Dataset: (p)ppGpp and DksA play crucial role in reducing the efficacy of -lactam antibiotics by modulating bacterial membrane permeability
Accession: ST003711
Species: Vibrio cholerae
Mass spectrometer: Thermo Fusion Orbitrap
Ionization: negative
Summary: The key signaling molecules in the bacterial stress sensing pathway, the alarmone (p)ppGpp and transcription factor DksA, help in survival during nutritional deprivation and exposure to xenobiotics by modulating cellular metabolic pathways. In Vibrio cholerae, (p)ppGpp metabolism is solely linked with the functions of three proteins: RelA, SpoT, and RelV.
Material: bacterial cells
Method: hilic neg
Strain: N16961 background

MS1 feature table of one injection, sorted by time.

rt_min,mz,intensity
4.34,598.4776,6.0e3
4.34,502.6566,5.7e3
4.34,224.0275,5.5e3
4.34,493.6046,4.8e3
4.34,84.0089,4.8e3
4.37,390.0825,2.1e4
4.37,268.7932,1.4e4
4.37,614.4507,1.3e4
4.37,359.1251,1.3e4
4.37,630.4248,1.2e4
4.37,538.5205,1.2e4
4.37,283.7862,1.1e4
4.37,187.0472,1.1e4
4.37,764.3137,8.0e3
4.37,143.9155,6.2e3
4.37,450.6114,5.6e3
4.37,344.1829,5.4e3
4.39,165.0192,3.0e4
4.39,336.6916,2.4e4
4.39,692.3778,1.1e4
4.39,372.2141,1.1e4
4.39,464.0149,8.5e3
4.39,314.7310,8.2e3
4.39,343.7420,6.2e3
4.42,314.7259,2.2e4
4.42,542.5152,1.3e4
4.42,222.0304,1.1e4
4.42,392.0797,7.6e3
4.42,85.0042,5.1e3
4.45,163.0400,1.1e4
4.45,300.7491,1.0e4
4.45,173.0042,6.5e3
4.45,188.9717,6.2e3
4.45,200.1737,5.0e3
4.45,398.1306,5.0e3
4.48,326.1099,9.4e3
4.48,145.0503,6.1e3
4.48,72.0089,6.0e3
4.48,403.9248,5.4e3
4.48,309.8593,5.3e3
4.51,349.1255,3.4e4
4.51,358.1986,2.1e4
4.51,201.9679,1.7e4
4.51,217.1194,1.4e4
4.51,338.0187,1.1e4
4.51,169.8771,7.2e3
4.51,748.3399,5.0e3
4.54,238.0044,2.9e4
4.54,314.8850,7.9e3
4.54,281.1075,6.9e3
4.54,694.3752,6.8e3
4.54,329.9922,6.5e3
4.54,408.9465,6.2e3
4.54,240.9523,6.2e3
4.54,310.1146,6.0e3
4.54,336.0951,5.6e3
4.54,219.1755,4.7e3
4.57,354.1057,3.5e4
4.57,147.0450,3.2e4
4.57,248.0332,2.1e4
4.57,262.0489,2.0e4
4.57,240.0016,1.2e4
4.57,142.0509,1.2e4
4.57,173.0818,7.3e3
4.57,596.4813,6.6e3
4.57,470.5800,5.7e3
4.57,232.0592,5.4e3
4.57,466.0121,5.0e3
4.60,228.0644,3.0e4
4.60,214.0488,2.8e4
4.60,351.1775,2.1e4
4.60,385.1619,1.8e4
4.60,188.0460,1.5e4
4.60,206.0169,1.3e4
4.60,302.0070,1.3e4
4.60,305.0993,8.0e3
4.60,296.0988,6.7e3
4.60,198.0748,6.5e3
4.60,405.9218,6.5e3
4.60,131.0842,5.9e3
4.60,136.8629,5.5e3
4.60,190.0430,4.7e3
4.63,212.0905,8.8e3
4.63,100.0402,7.9e3
4.63,348.9254,5.4e3
4.63,331.9892,5.0e3
4.63,113.0606,4.9e3
4.63,207.1391,4.6e3
4.66,204.0199,3.7e4
4.66,144.0453,2.2e4
4.66,300.0090,1.4e4
4.66,244.1303,1.1e4
4.66,246.0734,7.0e3
4.66,277.0154,5.9e3
4.69,563.8381,1.2e4
4.69,689.7213,1.2e4
4.69,655.7424,7.3e3
4.69,765.6512,6.0e3
4.69,488.0210,5.7e3
4.69,492.9455,5.2e3
4.72,467.9236,4.8e4
4.72,579.8121,2.0e4
4.72,541.8564,1.9e4
4.72,581.8094,1.3e4
4.72,539.8592,1.2e4
4.72,451.9496,1.1e4
4.72,691.7186,1.0e4
4.72,412.0911,9.1e3
4.72,257.0565,9.0e3
4.72,599.8150,6.7e3
4.72,491.9028,6.4e3
4.72,523.8852,5.2e3
4.72,414.0882,5.2e3
4.75,505.8794,4.0e4
4.75,477.1729,2.7e4
4.75,413.9758,1.7e4
4.75,577.8148,1.6e4
4.75,489.9055,1.3e4
4.75,537.9557,1.1e4
4.75,449.9526,1.1e4
4.75,160.0614,8.4e3
4.75,900.8796,8.3e3
4.75,653.7449,7.9e3
4.75,729.6746,7.7e3
4.75,413.1793,7.2e3
4.75,637.7706,5.8e3
4.75,494.9428,5.6e3
4.75,466.9299,4.9e3
4.78,367.0491,1.9e4
4.78,469.9207,1.9e4
4.78,507.8768,1.7e4
4.78,113.0242,1.6e4
4.78,395.9881,1.3e4
4.78,242.0519,1.3e4
4.78,319.0584,1.3e4
4.78,543.8534,1.1e4
4.78,527.9269,1.0e4
4.78,433.9443,9.9e3
4.78,525.8824,9.1e3
4.78,451.1352,8.4e3
4.78,862.9043,7.9e3
4.78,539.9531,7.3e3
4.78,376.0199,7.0e3
4.78,679.0806,6.2e3
4.78,565.8354,6.1e3
4.78,639.7682,4.7e3
4.81,675.0857,4.5e4
4.81,503.8824,3.3e4
4.81,364.0877,3.0e4
4.81,749.0185,2.3e4
4.81,161.0455,1.8e4
4.81,611.1820,1.6e4
4.81,282.0280,1.2e4
4.81,478.0386,1.1e4
4.81,342.0402,1.0e4
4.81,615.7890,9.8e3
4.81,133.0154,8.8e3
4.81,159.0661,7.9e3
4.81,547.9846,7.7e3
4.81,462.1481,6.5e3
4.81,342.1057,6.5e3
4.81,468.9271,6.2e3
4.81,826.9460,5.5e3
4.81,882.9074,4.9e3
4.84,345.0802,3.1e4
4.84,350.0720,2.2e4
4.84,450.0073,2.0e4
4.84,687.0937,1.4e4
4.84,143.0348,1.2e4
4.84,752.9952,1.1e4
4.84,786.9743,1.0e4
4.84,383.0362,8.8e3
4.84,424.0045,8.2e3
4.84,822.9510,8.2e3
4.84,515.9084,6.3e3
4.84,824.9298,5.8e3
4.84,462.0646,5.0e3
4.84,521.9815,4.9e3
4.84,583.8073,4.8e3
4.84,225.0619,4.7e3
4.87,431.9469,4.0e4
4.87,439.9785,3.2e4
4.87,328.0901,2.2e4
4.87,453.9942,2.0e4
4.87,715.0389,1.6e4
4.87,368.0441,1.1e4
4.87,898.8821,1.1e4
4.87,661.0912,1.0e4
4.87,733.0443,8.3e3
4.87,503.1746,7.6e3
4.87,623.1350,7.4e3
4.87,772.9978,6.8e3
4.87,270.0847,6.5e3
4.87,628.1720,6.3e3
4.87,826.9270,6.3e3
4.87,523.9400,6.0e3
4.87,321.0556,6.0e3
4.87,263.0887,5.8e3
4.87,771.0003,5.2e3
4.87,697.0676,5.0e3
4.90,639.1091,4.6e4
4.90,164.8360,4.5e4
4.90,465.9264,4.2e4
4.90,677.0647,3.3e4
4.90,677.0829,3.0e4
4.90,340.0431,3.0e4
4.90,713.0418,2.5e4
4.90,464.0229,2.4e4
4.90,751.0156,2.3e4
4.90,625.1976,1.6e4
4.90,279.0393,1.5e4
4.90,487.9083,1.4e4
4.90,282.1436,1.3e4
4.90,750.9972,1.2e4
4.90,415.9729,1.2e4
4.90,788.9719,1.2e4
4.90,824.9492,1.1e4
4.90,701.1096,9.5e3
4.90,158.8466,8.9e3
4.90,338.1095,8.5e3
4.90,448.0491,8.2e3
4.90,217.0370,7.1e3
4.90,344.1829,7.1e3
4.90,587.1584,7.1e3
4.90,974.8125,6.7e3
4.90,896.8828,6.2e3
4.90,438.0203,6.2e3
4.90,659.1120,5.7e3
4.90,613.7918,5.5e3
4.90,539.1513,5.3e3
4.90,693.7161,5.0e3
4.90,166.8331,4.8e3
4.93,145.0141,2.0e4
4.93,529.9240,8.7e3
4.93,561.8412,7.0e3
4.93,419.0128,6.5e3
4.93,506.8832,5.3e3
4.93,675.7446,4.9e3
4.96,297.2437,1.2e4
4.96,261.8926,8.9e3
4.99,602.0678,2.3e4
4.99,677.9975,1.3e4
4.99,566.0910,1.2e4
4.99,441.7516,9.8e3
4.99,604.0642,7.2e3
4.99,169.8768,7.0e3
4.99,825.8632,5.9e3
4.99,159.1025,4.8e3
5.01,528.1352,3.4e4
5.01,284.0816,2.0e4
5.01,676.0005,1.5e4
5.01,201.1245,1.1e4
5.01,600.7298,9.0e3
5.01,291.0276,5.1e3
5.04,468.8383,4.6e4
5.04,602.9826,4.4e4
5.04,153.8685,3.9e4
5.04,466.8411,3.7e4
5.04,329.0047,3.5e4
5.04,303.0019,3.3e4
5.04,155.8655,2.6e4
5.04,676.9149,2.6e4
5.04,542.7710,2.5e4
5.04,173.0091,2.3e4
5.04,604.9797,2.3e4
5.04,376.9345,2.0e4
5.04,416.9529,1.9e4
5.04,470.8356,1.8e4
5.04,345.9949,1.7e4
5.04,327.0465,1.6e4
5.04,152.9957,1.6e4
5.04,544.7684,1.6e4
5.04,378.9317,1.5e4
5.04,526.7969,1.5e4
5.04,752.8451,1.5e4
5.04,540.7739,1.5e4
5.04,450.8672,1.4e4
5.04,396.9030,1.3e4
5.04,426.9817,1.3e4
5.04,452.8644,1.3e4
5.04,201.8020,1.2e4
5.04,304.9991,1.1e4
5.04,492.8829,1.0e4
5.04,490.8855,1.0e4
5.04,750.8474,1.0e4
5.04,618.7008,9.9e3
5.04,402.9373,9.4e3
5.04,690.6365,8.1e3
5.04,500.9145,7.9e3
5.04,454.8617,7.9e3
5.04,602.7270,7.7e3
5.04,528.7941,7.2e3
5.04,313.0308,7.2e3
5.04,418.9502,7.0e3
5.04,440.9976,6.8e3
5.04,692.6338,6.2e3
5.04,93.0092,5.8e3
5.04,169.0869,5.2e3
5.07,616.7033,1.4e4
5.07,524.7996,8.6e3
5.07,231.0276,8.1e3
5.07,614.7062,7.4e3
5.10,363.1200,1.3e4
5.10,310.8982,5.4e3
5.13,468.5829,8.3e3
5.13,466.5852,7.4e3
5.13,366.7704,6.0e3
5.13,85.0041,5.4e3
5.16,334.6942,3.2e4
5.16,256.7672,3.2e4
5.16,482.5596,1.6e4
5.16,248.9734,9.8e3
5.16,186.8286,7.7e3
5.16,390.6552,7.1e3
5.16,302.8667,6.9e3
5.16,150.0419,6.1e3
5.16,320.7175,6.1e3
5.16,298.1774,6.0e3
5.16,276.8249,5.5e3
5.16,542.5158,5.5e3
5.16,630.4249,5.3e3
5.16,127.0399,5.1e3
5.16,136.0402,4.8e3
5.16,422.7369,4.6e3
5.19,330.6999,2.4e4
5.19,318.7203,1.9e4
5.19,406.6297,1.8e4
5.19,408.6269,1.5e4
5.19,143.9155,1.5e4
5.19,336.6915,1.4e4
5.19,146.9658,1.4e4
5.19,215.0674,1.3e4
5.19,258.1461,1.3e4
5.19,242.7904,1.3e4
5.19,556.4921,1.1e4
5.19,162.8423,1.1e4
5.19,290.8405,9.7e3
5.19,240.7933,9.2e3
5.19,164.8393,8.5e3
5.19,614.4511,8.2e3
5.19,292.8378,7.6e3
5.19,706.3544,7.5e3
5.19,616.4480,7.4e3
5.19,688.3839,7.2e3
5.19,674.4084,7.2e3
5.19,108.0214,6.4e3
5.19,540.5183,6.4e3
5.19,558.4894,6.2e3
5.19,690.3813,6.2e3
5.19,538.5233,6.0e3
5.19,168.8575,6.0e3
5.19,268.7933,5.8e3
5.19,632.4222,5.7e3
5.19,554.4947,5.7e3
5.19,478.5651,5.1e3
5.19,202.9604,5.1e3
5.19,278.8221,4.9e3
5.19,359.7160,4.8e3
5.19,338.6889,4.7e3
5.19,394.6500,4.7e3
5.22,332.6970,4.3e4
5.22,258.7643,4.1e4
5.22,316.7230,2.3e4
5.22,260.7615,2.2e4
5.22,182.8345,2.1e4
5.22,344.1829,2.0e4
5.22,227.1402,2.0e4
5.22,314.7310,1.6e4
5.22,480.5623,1.2e4
5.22,208.9346,9.5e3
5.22,484.5569,9.3e3
5.22,410.6243,8.6e3
5.22,168.9141,8.2e3
5.22,392.6526,8.1e3
5.22,375.0702,7.4e3
5.22,172.9579,7.1e3
5.22,346.8070,6.6e3
5.22,207.9995,6.2e3
5.22,692.3785,6.0e3
5.22,170.9111,5.7e3
5.22,678.4307,5.6e3
5.22,194.9059,5.3e3
5.22,672.4111,5.3e3
5.22,374.8019,5.0e3
5.22,166.8605,5.0e3
5.25,221.9764,3.2e4
5.25,119.9468,2.7e4
5.25,246.0209,2.0e4
5.25,206.0024,1.9e4
5.25,232.0052,1.6e4
5.25,244.0828,1.2e4
5.25,233.0214,9.3e3
5.25,372.6896,8.9e3
5.25,223.9735,8.5e3
5.25,188.9717,8.0e3
5.25,230.0469,7.4e3
5.25,178.9429,6.7e3
5.25,210.9315,6.2e3
5.25,127.0763,5.7e3
5.25,226.9367,5.7e3
